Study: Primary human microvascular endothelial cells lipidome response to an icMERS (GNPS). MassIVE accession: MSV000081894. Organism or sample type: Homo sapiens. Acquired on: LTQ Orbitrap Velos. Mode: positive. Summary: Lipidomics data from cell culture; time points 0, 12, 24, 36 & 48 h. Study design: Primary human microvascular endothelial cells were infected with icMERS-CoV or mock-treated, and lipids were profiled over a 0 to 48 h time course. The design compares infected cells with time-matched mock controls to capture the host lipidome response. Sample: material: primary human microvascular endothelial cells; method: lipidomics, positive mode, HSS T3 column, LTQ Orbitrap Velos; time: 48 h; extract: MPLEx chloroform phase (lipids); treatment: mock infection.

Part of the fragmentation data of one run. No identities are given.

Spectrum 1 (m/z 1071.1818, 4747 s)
1054.2449 100
1053.2057 25
1052.1997 6
1013.1484 6
590.7000 4
328.3344 4
964.1135 3
1034.9878 3
1041.6365 3
715.8549 3
1027.6144 3
815.8465 3
538.7623 2
352.7484 2
337.3840 2

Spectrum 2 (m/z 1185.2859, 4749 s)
1168.3394 100
1167.1172 3
1132.3033 3
1149.4441 2
1150.4628 2
1169.4010 2
874.9907 2

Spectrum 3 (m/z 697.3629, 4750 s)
323.3347 100
680.3892 81
580.6762 51
679.7494 39
340.1077 29
305.2115 22
552.7893 13
678.8950 10
312.3889 7
566.7200 6
443.7046 5
599.8410 4
637.7399 4
661.6426 4
549.5974 3
601.7483 3
305.8568 3
638.4680 3

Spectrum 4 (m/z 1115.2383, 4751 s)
1098.3243 100
1097.3922 38
464.3499 7
356.3680 7
887.9681 6
665.7978 5
721.4384 5
293.2731 5
813.4801 5
821.1000 5
940.9962 5
644.7274 5
226.2589 4
240.2676 4
498.8133 4
987.8940 4
307.3551 3
606.6202 3

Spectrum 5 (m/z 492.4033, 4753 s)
447.4047 100
474.4904 93
475.3778 71
434.3575 50
483.7782 30
435.3479 19
292.3222 18
444.3345 17
476.5292 13
316.2891 13
307.0930 12
393.2747 12
298.3393 11
325.3768 11
478.0896 10
456.4257 9
378.0450 8
432.4345 8

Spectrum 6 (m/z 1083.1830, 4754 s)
1067.3011 100
1066.3759 73
1049.3062 35
1048.3320 22
1050.4301 19
815.1140 18
951.1556 14
986.3336 13
524.6888 12
493.6515 12
971.0629 11
1057.2819 9
966.1549 9
1023.8293 9
968.1306 8
355.4192 8
445.2029 8
305.9200 8

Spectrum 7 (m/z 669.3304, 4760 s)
652.2063 100
295.2782 59
552.6338 39
339.9975 25
650.9333 6
553.3439 4
283.2305 4
649.7861 3
538.8405 3
277.3172 3
652.8698 3

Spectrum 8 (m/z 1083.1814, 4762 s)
1066.2030 100
1065.1381 33
1048.2294 22
841.1687 9
1055.2717 7
656.8994 7
985.3635 7
1027.2067 5
981.1753 5
828.0914 5
564.5500 5
462.1136 5
999.3521 4
349.2564 4
1007.2703 4
831.7522 4
1028.3375 3
551.7244 3

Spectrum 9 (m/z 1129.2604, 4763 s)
1112.4132 100
1111.2480 98
1099.5917 26
328.2645 22
1066.9172 21
1018.4020 20
716.4191 20
573.7936 17
831.1968 16
636.8775 14
1028.4611 14
940.7554 13
816.0019 13
665.1505 12
356.3586 12
779.4597 12
991.2379 12
714.1896 11

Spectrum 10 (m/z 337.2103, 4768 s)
319.3443 100
277.0935 25
327.8392 21
320.3839 17
238.1230 16
301.2781 15
237.1768 14
281.1927 12
241.2540 11
153.1917 9
159.1915 9
294.1515 9
302.2180 8
279.0632 7
263.1582 7
259.0910 7
283.0762 6
215.2341 6

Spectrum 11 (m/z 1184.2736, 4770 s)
1167.3441 100
1166.1613 21
1149.2834 19
405.4392 6
1142.4711 6
1138.2972 5
382.3297 5
490.5068 5
531.4619 4
1086.4753 4
1148.4437 4
1062.2247 4
1002.1164 4
1012.9646 3
815.8693 3
1128.0562 3
1136.0931 3
1115.1478 3

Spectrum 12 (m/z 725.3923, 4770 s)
608.6672 100
340.0042 13
95.0852 8
118.1210 7
106.0296 6
561.7271 6
509.3884 6
556.5833 6
578.3054 6
214.9132 5
714.4254 5
196.1416 5
92.9492 5
93.0046 5
311.3722 5

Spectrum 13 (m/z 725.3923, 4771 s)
608.7689 100
708.3383 50
351.3244 38
364.3003 28
365.4103 15
666.5605 14
340.0274 10
707.1761 9
333.3675 9
594.7805 7
627.5786 7
362.3160 7
580.7281 5
682.6731 4
681.3896 3
638.5973 3
351.9819 3
452.4295 2

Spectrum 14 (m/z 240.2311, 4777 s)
222.1956 100
182.1755 98
194.2369 96
181.2089 96
180.2279 76
141.1442 60
223.1026 58
72.0990 54
206.1826 28
195.2271 24
152.1307 23
168.2035 16
212.2278 15
153.1376 10
207.1034 10
204.1801 9
137.1000 8
113.1498 7

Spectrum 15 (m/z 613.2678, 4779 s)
596.2880 100
239.1922 33
595.3748 30
339.9569 18
356.2124 9
357.1512 7
264.3050 6
358.0539 5
604.9946 5
555.3542 4
592.8019 4
497.6745 4
597.0333 4
265.2059 4
418.3392 3
255.2198 3
449.3302 2
528.5592 2

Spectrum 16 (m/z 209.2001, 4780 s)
149.0575 100
191.0643 88
167.0153 55

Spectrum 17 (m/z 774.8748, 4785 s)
774.8758 100
775.1617 1
774.5748 1
775.2281 1
775.2921 1
774.5119 1
774.6362 1
775.0951 1
775.3593 1
774.4443 1

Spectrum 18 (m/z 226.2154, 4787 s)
208.1612 100
180.2185 61
209.2615 34
169.2051 29
166.0714 27
194.2122 13
192.2281 12
152.1665 12
185.0665 11
136.1500 9
168.1006 6
186.1265 5
57.9885 5
182.2009 5
198.1483 4
155.1472 3
126.1130 2
191.1641 2

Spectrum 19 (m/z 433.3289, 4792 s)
275.0905 100
289.1547 84
141.1500 82
127.0873 69
85.1072 40
293.1691 30
307.2052 19
149.0162 18
99.1219 18
323.0326 12
321.0251 11
416.3658 5
167.0551 4
321.9033 3
417.3792 3
208.9711 3
345.0108 2
373.3634 2

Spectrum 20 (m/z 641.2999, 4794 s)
624.3767 100
267.2802 45
623.6613 36
340.0197 22
524.6768 9
623.0101 7
583.6673 4
566.9352 4
527.9996 3
606.6590 3
196.8710 2
151.1609 2
594.4850 2
268.0909 2
512.3678 2

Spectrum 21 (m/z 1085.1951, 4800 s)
1069.3807 100
1068.3306 66
844.1670 18
942.3147 17
1051.2985 16
829.1754 15
416.3381 14
604.7430 14
1050.0054 13
639.6101 12
987.6088 12
761.0903 12
683.9999 10
774.8372 10
838.0957 8
791.9529 8
705.8294 8
466.3636 8

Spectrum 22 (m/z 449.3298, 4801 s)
290.2007 100
291.2122 86
289.1709 42
309.3124 42
431.4416 12
288.3310 9
307.1523 8
391.3073 8
323.3004 5
263.2234 5
393.2063 5
149.1624 5
389.3069 4
305.1289 4
413.4778 4
235.2607 3
151.1046 3
367.3434 3

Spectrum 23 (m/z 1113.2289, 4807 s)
1096.1586 100
1095.2384 52
1078.3584 7
1054.0714 5
1055.3092 5
845.2417 5
1023.8806 5
1040.2039 5
518.9318 5
321.0774 5
931.0153 4
702.6346 4
1020.5760 4
237.2930 3
411.3246 3
1027.2256 3
661.5285 3
1093.7100 3

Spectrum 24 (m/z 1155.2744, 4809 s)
1137.4868 100
1138.3660 66
1079.2620 37
1146.2579 30
619.8987 18
1050.3511 17
691.8425 16
845.7209 15
798.8227 13
1068.8632 12
903.9142 12
1039.8414 11
1113.6027 10
1010.0864 10
1127.5039 10
795.5319 10
881.9421 9
1049.5958 9

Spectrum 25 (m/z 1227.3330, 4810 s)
1211.3354 100
1210.4922 12
1175.4941 2

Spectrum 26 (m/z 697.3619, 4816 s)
680.3465 100
323.3835 95
580.7245 56
339.9582 29
679.2584 24
552.7728 13
311.1429 7
599.6711 5
471.2960 5
322.0442 5
456.9866 5
638.6121 5
626.6035 4
637.4971 4
672.1300 4
677.7842 4
394.4340 3
427.4014 3

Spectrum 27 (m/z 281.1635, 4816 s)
150.0262 100
151.0274 89
149.0226 61
167.8811 18
136.9777 15
111.0117 14

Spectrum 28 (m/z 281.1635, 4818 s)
207.0684 100
206.1730 52
205.1977 21
151.0668 18
263.3087 13
149.1111 13
150.0838 10
155.1351 4
181.1490 2
253.1476 2
239.1902 2
223.1761 2

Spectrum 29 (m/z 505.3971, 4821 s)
487.4739 100
497.0831 81
488.2505 38
445.0296 28
461.3725 21
432.4779 21
218.2465 18
447.3935 17
376.2654 16
481.1855 15
364.3592 14
429.3765 13
428.2896 12
433.3630 12
164.1331 12
434.3905 11
500.0420 10
333.6502 10

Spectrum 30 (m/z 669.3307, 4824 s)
652.2199 100
295.3119 71
552.7458 48
340.0312 22
650.6676 9
283.3382 8
551.4837 5
436.0916 5
606.8465 4
609.7133 4
652.8727 3
181.2292 2
581.4117 2
633.5098 2

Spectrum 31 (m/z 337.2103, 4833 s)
319.3900 100
109.0326 45
279.2648 41
247.3130 39
321.3328 36
301.3611 35
125.0932 32
139.1041 31
195.0910 22
294.3455 22
181.1114 22
239.1208 21
263.3139 20
135.0925 19
225.2791 16
211.1815 14
153.1618 14
281.1023 14

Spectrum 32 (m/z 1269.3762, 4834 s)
1252.3107 100
1269.3826 28
1216.5139 5
1267.2732 4
1234.4310 4
1138.5992 3
1214.2599 3
1212.2744 2

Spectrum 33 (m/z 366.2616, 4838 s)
348.3751 100
309.0010 86
322.4009 56
349.3188 53
279.3007 30
340.1133 30
331.2561 25
106.1299 23
310.2984 19
306.0099 19
267.7009 15
265.2730 14
205.2396 14
292.2853 13
323.1867 13
259.2508 12
179.1063 10
350.3045 9

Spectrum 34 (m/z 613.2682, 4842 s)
596.1029 100
239.3011 31
340.0921 8
356.0189 7
596.8589 6
358.1797 6
357.1434 5
594.4809 4
264.2701 3
528.2936 3
586.0483 2
550.9509 2
372.7550 2

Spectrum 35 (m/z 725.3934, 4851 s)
608.6955 100
708.0591 51
351.3539 41
364.2704 23
666.5356 19
365.3339 13
594.6996 9
339.7875 8
361.2221 8
333.4011 8
580.6531 7
627.6038 7
707.0251 6
326.2917 5
377.8097 5
717.0226 4
266.3224 3
690.4871 3

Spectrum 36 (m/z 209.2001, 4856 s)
148.9949 100
191.0738 77
167.0432 50
182.2361 8
100.1306 3

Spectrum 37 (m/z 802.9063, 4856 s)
802.9078 100
803.2714 1
803.2001 1
803.3370 1
803.1398 1
802.6133 1
802.4781 1

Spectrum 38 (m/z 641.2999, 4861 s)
624.4053 100
267.3204 46
623.5373 32
340.1284 17
524.6583 16
341.3656 3
137.0703 3
249.2747 3
265.2020 2

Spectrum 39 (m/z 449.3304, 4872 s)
290.2447 100
291.1496 81
141.1625 62
309.2370 43
289.1107 41
85.0592 31
431.4834 27
308.2048 26
99.0759 24
422.2949 7
307.3633 6
393.4508 5
371.2964 4
433.0431 3
323.3047 3
351.4259 3
277.1655 3
370.2063 2

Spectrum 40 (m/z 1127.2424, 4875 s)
1109.5247 100
1110.4175 99
1081.2762 24
464.9243 22
1034.4888 18
1108.6377 17
412.4251 16
1069.5459 14
941.8381 14
1067.1180 14
465.6596 11
880.9636 11
764.6121 11
984.7231 10
924.2862 9
817.7209 9
852.0327 8
763.0269 8

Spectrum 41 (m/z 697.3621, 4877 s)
323.3118 100
680.1599 94
580.7377 54
340.0192 24
678.7643 22
311.3002 11
305.2972 10
639.8290 5
552.7122 5
566.4937 4
223.2610 4
623.5057 3
573.8997 3
310.2884 3
395.3521 3
519.5259 2
494.5425 2
661.5504 2

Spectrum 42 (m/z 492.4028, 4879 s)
447.3963 100
474.2922 39
475.2916 37
434.4585 34
483.9387 29
436.4939 15
433.0203 15
332.0394 14
476.6642 14
320.0624 13
265.3146 12
233.0891 9
180.1909 8
379.1721 8
312.1887 8
373.3724 7
465.5681 7
270.3199 7

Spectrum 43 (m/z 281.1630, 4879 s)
150.0258 100
151.0277 85
149.0228 85
264.2406 21
212.2439 17
124.0512 16

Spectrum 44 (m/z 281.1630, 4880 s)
207.0756 100
206.1038 35
263.2912 18
151.1159 16
205.1403 14
264.2805 11
150.0299 10
149.0562 9
239.1943 4
246.2928 4
167.1532 3
221.2607 2
165.2124 2

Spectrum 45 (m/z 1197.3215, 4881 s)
1179.5332 100
1180.2772 96
1013.3630 90
1109.2006 90
1162.5179 68
706.9274 41
473.5759 33
570.5275 29
1006.3359 29
1078.1967 29
1056.5247 25
1036.1971 19
940.0801 18
860.8889 18
1161.0953 16
1139.4912 12
1007.8812 12
790.8115 11

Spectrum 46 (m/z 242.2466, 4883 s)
184.1314 100
182.0244 60
196.2109 41
183.2248 34
224.1902 34
143.1715 32
197.2365 15
225.2602 12
112.8848 7
169.1895 7
178.1919 6
195.1183 6
200.1774 5
111.0833 5
186.7757 4
70.9697 4
160.0152 4
121.0516 3

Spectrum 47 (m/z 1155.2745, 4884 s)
1138.4097 100
1103.0922 37
1098.1458 26
768.8078 25
1137.7529 19
1066.4554 18
1016.9911 18
1118.8536 16
959.0553 16
829.2813 12
1092.1597 12
1119.4733 12
724.6397 11
709.6575 9
745.5930 8
562.4877 8
490.4934 8
810.7619 8

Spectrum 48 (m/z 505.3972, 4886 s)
487.4950 100
497.2338 56
447.4141 42
362.2339 32
445.3330 31
488.4026 25
277.0634 20
433.4131 14
489.4073 13
479.0169 12
174.1723 11
136.0627 11
388.9643 9
430.2291 9
475.1426 8
267.2132 7
429.3934 7
471.4083 7

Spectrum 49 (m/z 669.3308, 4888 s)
652.4235 100
295.2630 82
340.0424 28
552.6617 27
651.2375 19
277.2872 11
649.4984 5
312.2729 4
538.6982 4
524.0953 2
581.5396 2

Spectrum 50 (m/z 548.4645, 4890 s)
531.4659 100
530.4310 64
490.5170 33
348.2255 24
306.2017 18
513.5843 17
532.6396 16
312.3315 13
541.0219 11
447.4902 11
489.3439 11
380.4176 11
488.3773 10
419.2888 10
408.2097 10
280.3041 9
542.7683 8
514.4057 8

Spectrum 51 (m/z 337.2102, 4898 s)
319.2392 100
277.3471 27
279.2900 15
203.1082 12
192.2115 12
249.1276 11
265.2687 11
241.2562 11
95.1120 11
309.1524 8
137.0915 8
320.1979 8
305.2117 7
175.2137 7
281.2145 7
282.2057 7
149.0615 6
334.1994 5

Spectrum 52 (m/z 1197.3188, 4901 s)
1182.4012 100
1181.2874 35
996.7226 29
1054.8958 27
867.9260 24
653.8358 21
1083.2788 19
967.8574 16
892.6042 15
1163.6506 14
1005.0993 14
1071.0721 13
1158.6176 12
1013.9208 11
999.9047 8
1141.5917 8
1155.1436 7
605.9662 7

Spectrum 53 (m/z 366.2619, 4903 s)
349.3634 100
309.2424 93
348.2680 66
322.3884 41
340.1774 21
284.2949 21
331.3856 20
324.6934 20
306.9861 19
306.1902 17
308.2523 17
277.2860 13
268.2485 13
279.1654 12
291.2390 10
290.2245 10
197.1876 8
310.7103 8

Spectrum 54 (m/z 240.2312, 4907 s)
100.1228 100
181.9970 90
181.2184 65
194.0575 53
223.1773 42
164.1496 22
123.1252 19
169.2195 14
183.0968 14
211.0206 10
152.1920 10
205.2057 10
128.1414 7
208.2241 6
224.2804 6
170.1091 5
148.9790 5
151.1537 4

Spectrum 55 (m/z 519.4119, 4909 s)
501.6570 100
502.7291 88
235.2130 38
179.1398 29
459.3240 29
280.3512 29
379.4380 28
475.8584 28
503.4524 26
338.1174 25
406.0137 25
483.3245 22
392.3766 21
492.5757 21
461.4014 19
419.2555 19
283.1597 18
460.3789 17

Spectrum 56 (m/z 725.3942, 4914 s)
608.6686 100
340.0047 22
542.4918 15
109.1013 8
92.0441 6
378.6532 6

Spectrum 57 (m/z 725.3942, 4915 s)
608.7805 100
351.3648 68
708.4280 48
666.5536 34
707.7786 25
364.2994 19
365.3130 14
340.0328 14
706.9468 13
361.3480 8
662.7085 8
627.6469 7
580.7341 7
362.3339 5
594.7739 5
717.1702 4
421.1762 4
609.6235 3

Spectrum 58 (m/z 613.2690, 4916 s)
596.1563 100
239.2437 23
340.1253 12
358.1588 9
594.9418 8
357.1270 6
555.4944 6
356.2401 5
605.0449 4
553.4139 4
413.2852 3
568.6665 3
481.4319 2

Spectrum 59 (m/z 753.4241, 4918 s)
379.3712 100
636.8491 83
735.6917 82
392.3840 59
608.8454 59
393.4273 50
622.8112 39
736.5664 38
734.5922 30
361.4164 29
365.2969 28
339.9814 25
694.5957 19
668.3624 18
629.6008 17
390.2589 16
364.3981 16
362.2502 12

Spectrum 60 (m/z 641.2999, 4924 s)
624.1351 100
267.2467 52
340.1276 18
622.5004 11
524.6599 7
583.6953 4
510.6981 4
265.3117 3
255.2436 3
605.4560 3
606.8365 2
457.2892 2
450.9783 2
597.5413 2
464.8435 2

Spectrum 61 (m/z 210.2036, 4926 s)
150.1166 100
192.0449 93
168.1989 68
194.0652 49
167.0610 28
193.2377 24
149.0485 19
169.1043 17
174.9081 9
188.0441 7
170.0196 7
125.1136 5
140.0399 3
207.2115 2
124.0590 2

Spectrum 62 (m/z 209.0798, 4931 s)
191.0163 100
149.0515 98
167.0522 59
139.1810 6

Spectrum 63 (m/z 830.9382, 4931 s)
830.9395 100
184.0731 1

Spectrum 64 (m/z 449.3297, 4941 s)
141.1061 100
290.0814 92
291.2008 83
142.0981 57
309.2646 33
85.0902 30
288.9875 29
308.2859 17
143.1643 16
148.9741 10
431.4372 8
390.7101 6
391.4728 6
432.8441 6
432.0676 5
168.0653 5
151.0637 4
239.1088 4

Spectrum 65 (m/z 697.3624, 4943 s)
680.1618 100
323.3884 85
580.6946 30
339.9734 29
679.0436 17
311.3846 9
552.7782 9
573.4575 6
637.5187 5
680.9263 3
568.5074 3
599.7671 3
448.9121 3
566.6581 3
285.1844 3
611.5808 3
482.1064 2
610.4529 2

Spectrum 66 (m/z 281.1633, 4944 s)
150.0262 100
151.0272 87
149.0230 78
281.1595 43
264.2382 21
176.1110 16
135.1259 16

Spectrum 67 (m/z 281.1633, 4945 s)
207.0936 100
206.0520 30
263.2903 20
151.1319 19
205.1208 15
149.0117 11
264.2396 9
150.0121 8
169.1866 4
245.3101 4
246.2732 3
223.2765 3
122.9106 3
197.1649 3
224.0995 3
180.2103 2

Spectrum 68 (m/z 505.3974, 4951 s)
488.3298 100
496.9629 91
487.5061 81
253.0900 32
263.2589 25
459.3641 23
461.4718 20
489.2689 19
417.3572 19
350.2229 18
462.4662 16
476.2719 16
249.2845 16
464.5005 15
469.9525 12
259.1035 11
445.4431 11
460.5245 10

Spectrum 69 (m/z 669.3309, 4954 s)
652.3191 100
295.2915 79
552.7421 35
340.0840 22
651.5878 21
283.3543 15
277.2346 11
311.2865 7
436.0870 7
606.8145 5
539.3893 5
611.1244 4
595.2115 4
538.4965 4
660.8705 3
562.4670 3
566.8726 3
565.1281 2

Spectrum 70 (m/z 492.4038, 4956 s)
447.4497 100
474.5197 92
475.4011 40
270.2593 35
434.2194 26
433.0150 25
483.5731 22
408.4444 20
445.1840 19
289.2548 17
374.2819 17
450.3287 16
446.2981 14
458.1444 13
407.4988 13
379.3239 11
392.4383 10
286.1414 9

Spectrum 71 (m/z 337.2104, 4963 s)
320.3283 100
193.2122 71
301.2722 65
245.2958 44
279.2604 28
211.2144 26
175.2063 25
189.1413 23
95.0979 22
263.3109 22
83.0557 21
291.3578 21
293.9822 21
219.1707 20
86.9608 19
249.1873 18
208.8374 18
281.1964 17

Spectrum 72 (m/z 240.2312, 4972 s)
180.2268 100
181.9711 99
194.1436 77
181.1747 68
222.2533 56
207.1377 44
154.1467 39
136.0581 38
164.0906 31
166.1856 20
223.2036 14
212.0940 13
156.1474 13
134.0518 10
196.1775 9
131.1635 9
138.0827 9
167.1554 8

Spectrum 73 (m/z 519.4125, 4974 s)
501.4475 100
502.3648 45
461.2590 28
503.1525 23
421.1998 21
434.9736 17
431.6653 17
253.2179 15
329.2476 12
434.2490 12
478.0787 10
459.1888 9
350.0244 9
345.3382 9
443.5013 9
309.3303 8
371.1718 8
209.2561 8

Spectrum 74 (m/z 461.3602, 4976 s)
289.1740 100
141.1214 87
303.2101 82
155.1395 67
99.0881 48
85.1142 47
307.2246 46
321.2411 36
288.3125 13
149.0274 11
83.0635 9
443.4394 5
97.1069 3
167.1193 3
403.2989 3
